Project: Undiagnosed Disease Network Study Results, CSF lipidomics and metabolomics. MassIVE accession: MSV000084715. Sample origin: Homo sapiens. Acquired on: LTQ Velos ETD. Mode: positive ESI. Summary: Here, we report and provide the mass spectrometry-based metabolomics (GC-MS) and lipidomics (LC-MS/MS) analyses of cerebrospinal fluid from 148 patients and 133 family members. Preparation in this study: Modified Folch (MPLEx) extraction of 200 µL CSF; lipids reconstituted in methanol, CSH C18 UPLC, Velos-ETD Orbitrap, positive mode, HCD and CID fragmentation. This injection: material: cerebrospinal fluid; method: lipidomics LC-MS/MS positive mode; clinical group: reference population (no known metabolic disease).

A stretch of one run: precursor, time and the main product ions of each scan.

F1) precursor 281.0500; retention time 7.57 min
above 50% of base peak: m/z 263.210
15-50%: m/z 207.138; 245.250
4-15%: m/z 81.061; 123.113; 125.159; 151.107; 179.230; 185.193; 193.160; 205.143; 206.141; 221.272; 223.063; 225.161; 235.150; 239.164; 248.955; 253.150; 264.292
below 4%: m/z 139.176; 237.143

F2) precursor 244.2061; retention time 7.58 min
above 50% of base peak: m/z 188.137; 226.177; 227.157
15-50%: m/z 167.170; 170.121; 184.055; 209.032
4-15%: m/z 83.118; 110.062; 113.082; 160.026; 163.011; 173.190; 176.089; 181.116; 185.160; 186.094; 187.153; 196.195; 202.129; 212.145
below 4%: m/z 217.201

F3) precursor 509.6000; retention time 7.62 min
above 50% of base peak: m/z 163.117; 191.090; 192.096
15-50%: m/z 162.111; 164.123; 193.102; 209.123; 210.129
4-15%: m/z 133.084; 190.084; 321.029

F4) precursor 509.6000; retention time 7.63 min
above 50% of base peak: m/z 209.102; 210.101; 491.532
15-50%: m/z 191.046; 192.067; 490.562
4-15%: m/z 162.117; 163.115; 190.076; 193.068; 453.038
below 4%: m/z 211.083; 492.313

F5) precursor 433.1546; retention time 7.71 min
above 50% of base peak: m/z 389.392; 415.342; 424.302
15-50%: m/z 141.151; 223.073; 275.185; 289.205; 320.924; 323.018; 373.266; 377.161; 416.258; 424.970
4-15%: m/z 127.140; 279.205; 335.270; 345.063; 375.265; 387.312; 397.339; 401.223; 414.707

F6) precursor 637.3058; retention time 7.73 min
above 50% of base peak: m/z 581.244
15-50%: m/z 393.088; 525.181
4-15%: m/z 337.025; 469.119; 526.185; 582.248; 637.307

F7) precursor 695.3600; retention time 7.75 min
above 50% of base peak: m/z 637.302
15-50%: m/z 659.215; 686.550; 687.532
4-15%: m/z 638.303; 639.285; 656.642; 657.538; 660.212; 677.389; 678.461
below 4%: m/z 635.804; 679.436; 688.321

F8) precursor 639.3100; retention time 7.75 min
above 50% of base peak: m/z 583.250
15-50%: m/z 526.184; 527.187; 582.247
4-15%: m/z 337.024; 338.028; 393.087; 394.090; 395.092; 639.313
below 4%: m/z 339.029; 471.124

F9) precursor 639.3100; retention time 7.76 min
above 50% of base peak: m/z 582.039; 582.900
4-15%: m/z 526.617; 527.986

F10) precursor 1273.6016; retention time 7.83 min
above 50% of base peak: m/z 581.243
15-50%: m/z 525.179; 637.306
4-15%: m/z 337.024; 393.085
below 4%: m/z 469.117; 526.174; 761.384; 1235.288

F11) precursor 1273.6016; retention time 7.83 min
above 50% of base peak: m/z 637.344
15-50%: m/z 581.272
4-15%: m/z 525.195

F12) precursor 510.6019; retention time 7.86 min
above 50% of base peak: m/z 192.096
15-50%: m/z 163.117; 164.123; 191.090; 193.102; 210.129
4-15%: m/z 133.084; 134.091; 150.085; 162.111; 184.074

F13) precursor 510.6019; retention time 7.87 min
above 50% of base peak: m/z 210.120
15-50%: m/z 191.103; 192.107; 491.698
4-15%: m/z 163.125; 184.089; 193.096; 211.118
below 4%: m/z 162.083; 164.112; 490.720

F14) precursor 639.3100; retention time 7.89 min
above 50% of base peak: m/z 583.249
15-50%: m/z 526.184; 527.186; 582.247; 639.313
4-15%: m/z 393.087; 394.090; 395.092

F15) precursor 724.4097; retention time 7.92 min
above 50% of base peak: m/z 637.623; 638.526; 705.978; 706.821; 707.605
15-50%: m/z 366.731; 475.295; 549.412; 593.666; 609.067; 652.384; 664.976; 672.718; 674.632; 675.482; 676.637; 682.286; 688.388; 703.016
4-15%: m/z 439.397; 565.688; 666.333

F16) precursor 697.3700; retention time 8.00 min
above 50% of base peak: m/z 637.288
4-15%: m/z 625.988; 638.260; 659.342; 660.385; 688.811

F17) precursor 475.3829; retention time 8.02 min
above 50% of base peak: m/z 191.090; 192.096; 209.123
15-50%: m/z 162.111; 163.117
4-15%: m/z 133.084; 190.084; 208.116; 429.378
below 4%: m/z 134.091; 150.085; 428.372

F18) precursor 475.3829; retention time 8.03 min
above 50% of base peak: m/z 209.104
15-50%: m/z 191.097; 192.100; 456.405; 457.367
4-15%: m/z 163.130; 208.140; 428.378; 429.369
below 4%: m/z 162.097; 190.056

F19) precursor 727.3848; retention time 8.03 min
above 50% of base peak: m/z 613.270; 669.332
15-50%: m/z 369.183; 557.207; 614.274; 670.336
4-15%: m/z 313.121; 370.186; 558.208; 727.384
below 4%: m/z 671.341

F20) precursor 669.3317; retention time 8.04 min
above 50% of base peak: m/z 369.184; 613.272
15-50%: m/z 181.027; 313.122; 370.187; 557.209; 614.276; 669.336
4-15%: m/z 189.032; 227.048; 245.095; 283.111; 314.125; 501.147; 558.212
below 4%: m/z 339.174; 353.190; 383.200

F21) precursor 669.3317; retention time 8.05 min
above 50% of base peak: m/z 613.191; 613.852
15-50%: m/z 370.094; 558.101

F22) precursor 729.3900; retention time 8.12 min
above 50% of base peak: m/z 614.274; 615.275; 670.336; 671.338
15-50%: m/z 369.183; 370.186; 557.201; 558.214; 613.268; 669.333
4-15%: m/z 129.014; 172.920; 202.767; 273.034; 310.209; 331.236; 335.760; 355.722; 429.371; 469.111; 559.222; 562.234

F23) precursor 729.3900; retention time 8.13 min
above 50% of base peak: m/z 670.397
15-50%: m/z 669.363; 671.372

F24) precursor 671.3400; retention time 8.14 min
above 50% of base peak: m/z 369.184; 370.187; 558.211; 614.274; 615.276
15-50%: m/z 181.026; 313.121; 314.124; 371.189; 559.213; 671.339
4-15%: m/z 182.030; 189.032; 245.094; 246.098; 283.110; 284.113; 315.126; 557.209; 613.270
below 4%: m/z 227.047; 502.150

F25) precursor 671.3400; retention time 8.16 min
above 50% of base peak: m/z 614.356
15-50%: m/z 613.584; 615.210
4-15%: m/z 369.202; 370.228; 558.241
below 4%: m/z 559.223

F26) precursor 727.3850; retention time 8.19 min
above 50% of base peak: m/z 613.269; 669.332
15-50%: m/z 369.184; 557.211
4-15%: m/z 284.251; 386.775; 413.328; 597.007

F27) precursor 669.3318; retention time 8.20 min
above 50% of base peak: m/z 369.183; 557.207; 613.270
15-50%: m/z 181.026; 313.121; 669.333
4-15%: m/z 245.094; 283.110
below 4%: m/z 383.199; 501.146

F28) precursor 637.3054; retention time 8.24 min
above 50% of base peak: m/z 581.244
15-50%: m/z 393.087; 525.181
4-15%: m/z 337.025; 469.118; 637.306

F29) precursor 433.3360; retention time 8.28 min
above 50% of base peak: m/z 163.117; 205.105; 206.112; 223.138
15-50%: m/z 162.111; 373.316
4-15%: m/z 133.108; 163.095; 164.101; 191.112; 204.099; 372.309
below 4%: m/z 134.090; 136.106; 190.106; 192.096; 415.329

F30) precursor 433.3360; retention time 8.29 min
above 50% of base peak: m/z 223.141; 401.306
15-50%: m/z 373.331; 400.362; 415.409
4-15%: m/z 205.127; 206.095; 372.321; 414.414
below 4%: m/z 133.095

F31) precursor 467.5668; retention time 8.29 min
above 50% of base peak: m/z 121.087; 167.093
15-50%: m/z 120.081

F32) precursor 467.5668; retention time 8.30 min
above 50% of base peak: m/z 167.050
15-50%: m/z 120.075; 121.043; 449.534
4-15%: m/z 168.020
below 4%: m/z 420.685

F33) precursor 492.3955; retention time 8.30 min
above 50% of base peak: m/z 163.016; 433.274
15-50%: m/z 164.123; 192.118; 230.177; 234.054; 239.244; 260.291; 262.919; 264.844; 368.704; 373.789; 403.154; 455.125

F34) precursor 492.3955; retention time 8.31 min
above 50% of base peak: m/z 433.360; 434.378; 447.429; 474.442; 475.318
15-50%: m/z 362.250; 432.389; 448.305; 457.314; 463.548; 473.345; 476.006
4-15%: m/z 237.283; 398.102; 401.283; 402.288; 403.255; 407.265; 429.379; 431.709; 456.495; 483.917

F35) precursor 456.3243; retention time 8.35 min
above 50% of base peak: m/z 456.325
4-15%: m/z 146.093
below 4%: m/z 104.071; 371.164

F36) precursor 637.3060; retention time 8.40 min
above 50% of base peak: m/z 581.244
15-50%: m/z 393.087; 525.181; 637.306
4-15%: m/z 337.025; 469.118

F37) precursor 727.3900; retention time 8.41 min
above 50% of base peak: m/z 427.189
15-50%: m/z 239.032; 615.212; 669.332; 671.276
4-15%: m/z 371.127; 613.271

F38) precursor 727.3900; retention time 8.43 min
above 50% of base peak: m/z 669.275; 671.295
15-50%: m/z 427.146; 727.398
4-15%: m/z 667.370; 683.368; 709.311
below 4%: m/z 428.195; 648.137; 650.703; 708.457; 710.338

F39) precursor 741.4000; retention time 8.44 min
above 50% of base peak: m/z 683.349
15-50%: m/z 627.286; 741.400
4-15%: m/z 369.184

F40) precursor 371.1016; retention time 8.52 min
above 50% of base peak: m/z 266.999; 285.010; 355.070
4-15%: m/z 149.045; 268.979; 281.052; 299.062; 339.038

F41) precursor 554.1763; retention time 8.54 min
above 50% of base peak: m/z 92.972; 97.987; 99.912; 108.942; 208.943; 222.928; 424.491; 552.463

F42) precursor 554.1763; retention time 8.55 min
above 50% of base peak: m/z 371.082; 536.352; 537.310
15-50%: m/z 326.137; 327.236; 469.026; 493.336; 494.211; 518.584; 519.224; 535.528
4-15%: m/z 255.216; 454.030; 465.387; 496.276; 498.227; 509.752; 511.182; 521.386; 524.045; 534.548; 545.813

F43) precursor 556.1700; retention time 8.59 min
above 50% of base peak: m/z 539.411
15-50%: m/z 371.078; 372.182; 373.174; 496.197; 520.573; 521.232; 538.256
4-15%: m/z 328.105; 329.139; 370.128; 397.308; 407.086; 426.287; 455.169; 470.863; 493.527; 498.442; 511.859; 537.625; 542.732; 548.848

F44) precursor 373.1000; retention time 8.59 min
above 50% of base peak: m/z 268.996; 283.264; 287.007; 357.068
15-50%: m/z 267.000; 285.011
4-15%: m/z 149.044; 268.000; 283.050; 284.268; 286.011; 301.060; 341.036

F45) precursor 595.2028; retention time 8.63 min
above 50% of base peak: m/z 577.484
15-50%: m/z 477.086; 535.274; 536.366; 537.275; 576.467; 578.716
4-15%: m/z 435.305; 447.143; 464.296; 512.980; 518.620; 519.469; 523.135; 534.455; 539.109; 551.489; 556.389; 558.681; 559.436; 562.486; 586.175

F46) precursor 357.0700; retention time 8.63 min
above 50% of base peak: m/z 268.093; 268.959
15-50%: m/z 266.964; 286.091; 287.092; 341.152
4-15%: m/z 270.014; 271.078; 283.200; 285.138; 339.310; 340.150
below 4%: m/z 296.784; 299.157

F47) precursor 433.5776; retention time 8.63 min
above 50% of base peak: m/z 133.083
15-50%: m/z 133.108
4-15%: m/z 114.066

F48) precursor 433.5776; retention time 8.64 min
above 50% of base peak: m/z 133.095
4-15%: m/z 414.827
below 4%: m/z 114.102; 386.813

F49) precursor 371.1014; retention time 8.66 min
above 50% of base peak: m/z 266.999; 285.010; 355.070
4-15%: m/z 146.093; 149.045; 268.979; 281.051; 299.062
below 4%: m/z 339.039

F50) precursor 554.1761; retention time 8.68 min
above 50% of base peak: m/z 371.053
15-50%: m/z 493.537; 519.078; 536.915
4-15%: m/z 494.363; 535.438
below 4%: m/z 392.192

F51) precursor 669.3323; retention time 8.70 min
above 50% of base peak: m/z 369.183; 557.207; 613.270
15-50%: m/z 181.026; 313.121; 669.333
4-15%: m/z 245.094; 283.110
below 4%: m/z 189.032; 227.047; 383.199; 501.145

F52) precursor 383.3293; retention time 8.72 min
above 50% of base peak: m/z 168.089
15-50%: m/z 224.106; 327.293

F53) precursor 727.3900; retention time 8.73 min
above 50% of base peak: m/z 669.315
15-50%: m/z 427.159; 667.206; 671.309; 691.508; 701.861; 709.310; 710.245
4-15%: m/z 409.311; 471.485; 557.827; 567.135; 568.111; 613.264; 641.545; 642.578; 650.296; 651.293; 658.946; 668.456; 670.084; 707.841

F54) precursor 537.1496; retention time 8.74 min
above 50% of base peak: m/z 519.871
15-50%: m/z 477.385; 479.387; 504.172; 518.499; 528.169
4-15%: m/z 281.082; 282.124; 284.234; 295.170; 335.217; 407.269; 448.522; 449.209; 461.395; 476.662; 478.661; 491.444; 492.382; 493.489; 501.464; 505.362

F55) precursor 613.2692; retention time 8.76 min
above 50% of base peak: m/z 313.121; 557.207
15-50%: m/z 369.183; 613.270
4-15%: m/z 181.026; 189.032; 227.047; 245.094; 283.110; 501.145

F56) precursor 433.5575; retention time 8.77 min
above 50% of base peak: m/z 133.083
below 4%: m/z 114.066

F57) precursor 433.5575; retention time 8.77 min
above 50% of base peak: m/z 133.040
below 4%: m/z 114.035

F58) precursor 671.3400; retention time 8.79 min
above 50% of base peak: m/z 369.183; 370.187; 558.211; 614.274; 615.276; 671.339
15-50%: m/z 181.026; 313.121; 314.124; 371.189; 559.214
4-15%: m/z 182.030; 245.094; 246.098; 283.110; 284.113; 315.126; 557.208; 613.269
below 4%: m/z 189.031; 384.203; 502.149

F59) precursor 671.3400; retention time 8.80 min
above 50% of base peak: m/z 614.413; 615.295
4-15%: m/z 369.231; 370.245; 558.260; 559.238; 613.438

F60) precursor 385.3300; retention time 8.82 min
above 50% of base peak: m/z 170.064
15-50%: m/z 226.078; 329.294
4-15%: m/z 168.069; 169.108
